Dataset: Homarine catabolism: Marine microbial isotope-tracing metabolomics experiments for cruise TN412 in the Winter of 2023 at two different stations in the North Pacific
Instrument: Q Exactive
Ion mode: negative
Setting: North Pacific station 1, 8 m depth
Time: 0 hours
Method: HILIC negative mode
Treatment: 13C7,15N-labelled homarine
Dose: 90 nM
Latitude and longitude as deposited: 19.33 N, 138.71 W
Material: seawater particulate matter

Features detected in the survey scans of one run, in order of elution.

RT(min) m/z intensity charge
15.76 130.040 7.7e4 -
15.76 131.035 7.5e4 -
15.76 118.040 7.3e4 -
15.76 95.024 7.2e4 -
15.76 159.067 6.4e4 -
15.76 90.009 6.3e4 -
15.76 107.024 6.1e4 -
15.76 189.040 5.3e4 -
15.76 120.937 4.7e4 -
15.78 133.051 4.8e4 -
15.81 352.824 7.1e4 -
15.83 136.939 6.0e4 -
15.83 184.976 4.3e4 -
15.83 138.066 3.4e4 -
15.84 374.806 3.9e4 -
15.86 232.874 8.1e4 -
15.86 199.170 4.7e4 -
15.88 256.236 4.5e4 -
15.89 358.841 7.3e4 -
15.91 152.917 1.8e5 -
15.91 308.048 5.4e4 -
15.91 478.790 4.1e4 -
15.91 109.941 3.5e4 -
15.93 65.997 5.3e4 -
15.93 99.019 3.1e4 -
15.94 61.017 6.4e4 -
15.94 151.039 2.9e4 -
15.96 260.874 9.8e4 -
15.96 90.009 4.5e4 -
15.96 190.998 3.3e4 -
15.96 133.013 2.6e4 -
15.96 100.039 2.3e4 -
15.98 61.002 1.8e5 -
15.98 165.019 1.3e5 -
15.98 134.915 5.2e4 -
15.98 147.008 3.7e4 -
15.98 114.019 3.2e4 -
15.98 110.035 2.8e4 -
15.98 140.965 2.6e4 -
15.99 103.998 8.6e4 -
15.99 102.055 4.7e4 -
16.01 192.910 1.2e5 -
16.01 117.928 1.1e5 -
16.01 61.027 6.9e4 -
16.02 238.891 1.5e5 -
16.04 156.939 8.5e4 -
16.04 82.040 5.9e4 -
16.04 312.894 4.3e4 -
16.04 157.051 3.8e4 -
16.04 283.630 3.6e4 -
16.04 115.920 3.6e4 -
16.04 111.019 3.5e4 -
16.04 175.062 3.1e4 -
16.06 81.045 6.4e4 -
16.06 234.917 4.4e4 -
16.06 93.008 3.4e4 -
16.06 94.029 3.1e4 -
16.06 97.040 2.6e4 -
16.07 205.035 5.4e4 -
16.07 149.008 4.8e4 -
16.07 135.970 3.5e4 -
16.07 161.009 3.3e4 -
16.07 115.003 3.1e4 -
16.09 254.857 8.2e4 -
16.09 130.040 4.0e4 -
16.09 72.992 3.5e4 -
16.09 194.952 2.6e4 -
16.09 434.825 2.6e4 -
16.09 123.759 2.3e4 -
16.10 191.019 1.8e5 -
16.10 117.018 1.0e5 -
16.10 294.849 5.3e4 -
16.10 96.976 4.7e4 -
16.12 105.045 6.4e4 -
16.12 112.998 3.9e4 -
16.12 148.112 3.9e4 -
16.12 171.067 3.7e4 -
16.14 123.055 4.0e4 -
16.14 118.926 3.9e4 -
16.14 174.908 3.2e4 -
16.14 123.713 2.4e4 -
16.20 324.854 3.3e4 -
16.22 74.993 5.8e4 -
16.22 283.638 4.5e4 -
16.23 100.985 1.1e5 -
16.23 211.278 3.1e4 -
16.23 115.003 2.8e4 -
16.23 123.757 2.3e4 -
16.23 242.904 2.1e4 -
16.27 212.132 4.3e4 -
16.27 123.901 3.2e4 -
16.28 79.956 3.2e4 -
16.30 61.017 7.6e4 -
16.30 176.932 4.0e4 -
16.30 212.019 3.8e4 -
16.31 234.872 6.9e4 -
16.31 386.034 6.1e4 -
16.31 156.894 3.5e4 -
16.31 61.010 3.3e4 -
16.33 242.873 5.2e4 -
16.33 137.035 2.3e4 -
16.35 132.056 2.0e5 -
16.35 145.051 1.5e5 -
16.35 224.906 1.2e5 -
16.35 136.051 1.1e5 -
16.35 148.051 1.0e5 -
16.35 105.045 9.0e4 -
16.35 130.040 8.8e4 -
16.35 120.056 8.5e4 -
16.35 118.040 8.1e4 -
16.35 134.035 7.7e4 -
16.35 159.067 7.0e4 -
16.35 133.051 5.9e4 -
16.35 90.009 5.2e4 -
16.35 157.051 4.7e4 -
16.35 93.008 4.1e4 -
16.35 150.067 3.7e4 -
16.35 324.854 3.0e4 -
16.35 364.846 2.4e4 -
16.36 65.013 1.5e5 -
16.36 68.013 1.1e5 -
16.36 95.024 7.4e4 -
16.36 239.871 5.9e4 -
16.36 264.899 5.4e4 -
16.36 87.019 3.1e4 -
16.36 167.057 2.0e4 -
16.38 240.871 1.1e5 -
16.38 237.871 6.4e4 -
16.38 99.019 3.7e4 -
16.38 136.891 3.1e4 -
16.38 212.876 2.9e4 -
16.40 238.870 9.4e4 -
16.40 164.895 3.5e4 -
16.40 93.017 3.2e4 -
16.40 161.893 2.6e4 -
16.40 171.102 2.3e4 -
16.41 162.893 6.3e4 -
16.41 71.013 3.3e4 -
16.41 356.859 1.8e4 -
16.43 159.893 4.3e4 -
16.44 160.892 6.0e4 -
16.44 236.870 4.1e4 -
16.44 133.013 2.7e4 -
16.46 109.941 3.0e4 -
16.46 123.901 2.8e4 -
16.49 214.081 1.2e5 -
16.49 141.001 9.4e4 -
16.49 74.993 8.6e4 -
16.49 61.036 6.4e4 -
16.49 157.086 3.0e4 -
16.49 115.003 3.0e4 -
16.49 149.008 2.4e4 -
16.51 194.906 9.9e4 -
16.51 143.915 3.4e4 -
16.51 234.916 3.3e4 -
16.51 114.935 2.9e4 -
16.51 204.913 2.9e4 -
16.51 82.960 2.6e4 -
16.52 61.005 6.1e4 -
16.52 258.882 5.9e4 -
16.52 330.871 2.1e4 -
16.54 137.940 1.7e5 -
16.56 314.887 4.0e4 -
16.56 364.847 3.0e4 -
16.56 300.866 2.7e4 -
16.57 61.027 5.6e4 -
16.59 134.894 7.3e4 -
16.59 96.008 2.8e4 -
16.64 61.003 1.4e5 -
16.64 61.005 4.6e4 -
16.65 143.071 3.6e4 -
16.65 134.985 3.1e4 -
16.67 120.937 3.8e4 -
16.67 352.887 3.3e4 -
16.67 211.278 3.1e4 -
16.69 284.268 4.1e4 -
16.69 97.958 2.9e4 -
16.69 176.941 2.7e4 -
16.69 171.102 2.4e4 -
16.71 98.966 5.4e4 -
16.72 122.967 1.2e5 -
16.72 61.027 5.8e4 -
16.72 212.877 3.3e4 -
16.72 123.712 2.0e4 -
16.74 71.013 3.3e4 -
16.74 94.029 3.0e4 -
16.74 113.023 1.9e4 -
16.75 235.122 3.2e4 -
16.77 61.017 5.1e4 -
16.77 133.051 4.0e4 -
16.77 324.854 3.3e4 -
16.77 157.086 2.5e4 -
16.78 92.049 9.5e4 -
16.78 204.913 3.0e4 -
16.78 328.879 2.3e4 -
16.80 214.080 1.3e5 -
16.83 148.051 1.3e5 -
16.83 136.051 1.0e5 -
16.83 61.036 8.9e4 -
16.83 121.051 8.7e4 -
16.83 157.051 5.1e4 -
16.83 108.019 4.8e4 -
16.83 111.019 4.1e4 -
16.83 186.078 4.1e4 -
16.83 147.067 3.8e4 -
16.83 138.066 3.2e4 -
16.83 96.056 2.7e4 -
16.83 136.891 2.3e4 -
16.83 112.039 2.0e4 -
16.85 145.051 1.3e5 -
16.85 105.045 9.2e4 -
16.85 131.035 9.0e4 -
16.85 122.035 7.9e4 -
16.85 95.024 7.7e4 -
16.85 66.009 7.5e4 -
16.85 125.035 3.6e4 -
16.85 190.918 1.9e4 -
16.87 98.966 4.6e4 -
16.87 227.058 2.4e4 -
16.88 61.027 6.3e4 -
16.88 406.903 3.6e4 -
16.88 172.062 3.5e4 -
16.90 130.040 6.7e4 -
16.90 113.035 2.9e4 -
16.91 163.062 8.0e4 -
16.91 159.067 5.0e4 -
16.91 121.040 3.7e4 -
16.91 72.008 2.9e4 -
16.91 144.056 2.4e4 -
16.93 90.009 6.2e4 -
16.93 175.062 5.0e4 -
16.93 99.019 4.5e4 -
16.93 116.024 2.9e4 -
16.93 173.082 2.8e4 -
16.94 118.008 1.1e5 -
16.94 61.027 5.3e4 -
16.94 88.003 2.8e4 -
16.96 226.928 2.1e4 -
16.98 114.019 3.9e4 -
16.98 284.268 3.8e4 -
17.01 61.017 7.7e4 -
17.01 98.965 4.0e4 -
17.01 61.006 3.4e4 -
17.02 158.993 3.4e4 -
17.04 222.915 1.3e5 -
17.04 234.917 3.4e4 -
17.04 256.891 3.0e4 -
17.06 283.630 3.6e4 -
17.07 118.926 4.9e4 -
17.07 114.935 3.1e4 -
17.07 190.918 1.9e4 -
17.07 99.044 1.9e4 -
17.12 294.904 3.1e4 -
17.12 143.071 2.8e4 -
17.12 328.879 2.6e4 -
17.15 167.057 3.0e4 -
17.17 97.040 4.7e4 -
17.17 111.055 4.5e4 -
17.17 190.943 3.4e4 -
17.17 211.278 3.4e4 -
17.17 137.035 3.2e4 -
17.17 212.876 2.8e4 -
17.17 148.961 2.7e4 -
17.18 266.929 2.8e4 -
17.18 176.932 2.8e4 -
17.18 204.913 2.8e4 -
17.18 112.998 2.7e4 -
17.18 173.083 2.6e4 -
17.22 148.112 3.6e4 -
17.23 114.933 7.7e4 -
17.23 78.958 2.6e4 -
17.25 406.903 2.3e4 -
17.27 98.966 4.9e4 -
17.27 102.055 4.7e4 -
17.27 144.056 3.9e4 -
17.28 74.993 8.9e4 -
17.28 96.976 3.5e4 -
17.30 61.003 9.7e4 -
17.31 157.051 9.0e4 -
17.31 189.078 3.7e4 -
17.31 99.019 3.2e4 -
17.31 72.992 3.1e4 -
17.31 194.965 2.4e4 -
17.33 146.035 2.6e4 -
17.34 61.027 6.8e4 -
17.38 122.035 6.3e4 -
17.38 180.958 6.3e4 -
17.38 66.009 5.6e4 -
17.38 169.098 4.7e4 -
17.38 125.035 3.9e4 -
17.38 160.964 3.6e4 -
17.38 337.906 3.5e4 -
17.38 133.032 2.5e4 -
17.39 196.931 3.1e4 -
17.41 256.891 4.2e4 -
17.41 328.879 3.5e4 -
17.42 61.004 4.7e4 -
17.42 113.035 3.8e4 -
17.42 96.008 3.8e4 -
17.42 294.904 2.5e4 -
17.44 105.045 1.1e5 -
17.44 137.035 3.7e4 -
17.44 133.040 3.6e4 -
17.44 190.943 3.3e4 -
17.44 354.879 3.2e4 -
17.44 84.019 2.6e4 -
17.44 196.935 2.5e4 -
17.46 82.029 1.0e5 -
17.46 122.035 9.8e4 -
17.46 150.066 9.4e4 -
17.46 114.019 4.3e4 -
17.46 138.066 3.9e4 -
17.46 212.876 3.6e4 -
17.46 226.929 3.0e4 -
17.46 198.078 1.8e4 -
17.49 165.019 1.8e5 -
17.49 214.081 1.4e5 -
17.49 61.027 6.7e4 -
17.49 235.121 4.7e4 -
17.49 88.003 2.3e4 -
17.50 61.036 7.6e4 -
17.50 99.019 4.6e4 -
17.50 148.112 4.5e4 -
17.50 82.960 3.2e4 -
17.50 152.046 2.1e4 -
17.54 283.629 3.7e4 -
17.55 144.975 2.3e4 -
17.57 140.965 4.7e4 -
17.60 151.039 4.4e4 -
17.60 196.931 4.0e4 -
17.60 178.934 1.9e4 -
17.61 188.939 9.4e4 -
17.61 266.929 3.6e4 -
17.61 135.035 2.0e4 -
17.63 61.002 1.3e5 -
17.63 190.943 3.8e4 -
17.63 143.071 3.3e4 -
17.63 100.039 2.6e4 -
17.65 132.056 2.3e5 -
17.65 136.942 3.6e4 -
17.65 134.072 2.0e4 -
17.66 162.959 1.6e5 -
17.66 107.043 9.0e4 -
17.66 61.027 6.4e4 -
17.66 162.067 5.9e4 -
17.66 147.067 5.5e4 -
17.66 186.078 5.1e4 -
17.66 138.066 4.6e4 -
17.66 121.040 4.3e4 -
17.66 204.913 3.5e4 -
17.66 146.072 3.0e4 -
17.68 122.967 1.3e5 -
17.68 61.017 7.6e4 -
17.69 114.935 1.9e4 -
17.71 234.945 3.4e4 -
17.71 61.010 3.3e4 -
17.71 178.902 2.5e4 -
17.73 114.933 1.0e5 -
17.73 103.039 1.9e4 -
17.74 254.932 3.3e4 -
17.74 235.121 3.1e4 -
17.76 99.925 7.3e4 -
17.76 119.024 4.1e4 -
17.76 110.939 3.8e4 -
17.76 232.950 2.6e4 -
17.77 117.928 1.6e5 -
17.77 166.957 8.0e4 -
17.77 118.926 5.5e4 -
17.77 167.057 2.2e4 -
17.80 71.013 4.0e4 -
17.80 148.961 2.2e4 -
17.82 138.910 3.0e4 -
17.85 61.026 5.8e4 -
17.85 234.945 3.3e4 -
17.85 172.062 2.5e4 -
17.87 170.028 2.3e4 -
17.89 61.036 7.6e4 -
17.89 354.879 3.4e4 -
17.90 118.040 7.9e4 -
17.90 171.067 5.6e4 -
17.90 117.018 5.3e4 -
17.90 144.975 2.9e4 -
17.90 143.070 2.9e4 -
17.90 161.046 2.5e4 -
17.90 406.903 2.2e4 -
17.92 105.045 1.1e5 -
17.92 82.040 1.0e5 -
17.92 134.035 1.0e5 -
17.92 120.056 1.0e5 -
17.92 95.024 9.3e4 -
17.92 163.062 8.4e4 -
17.92 130.040 7.6e4 -
17.92 123.055 7.1e4 -
17.92 138.066 6.1e4 -
17.92 149.046 5.9e4 -
17.92 94.029 4.2e4 -
17.92 121.040 4.1e4 -
17.92 294.904 3.0e4 -
17.92 100.039 2.8e4 -
17.92 238.890 2.0e4 -
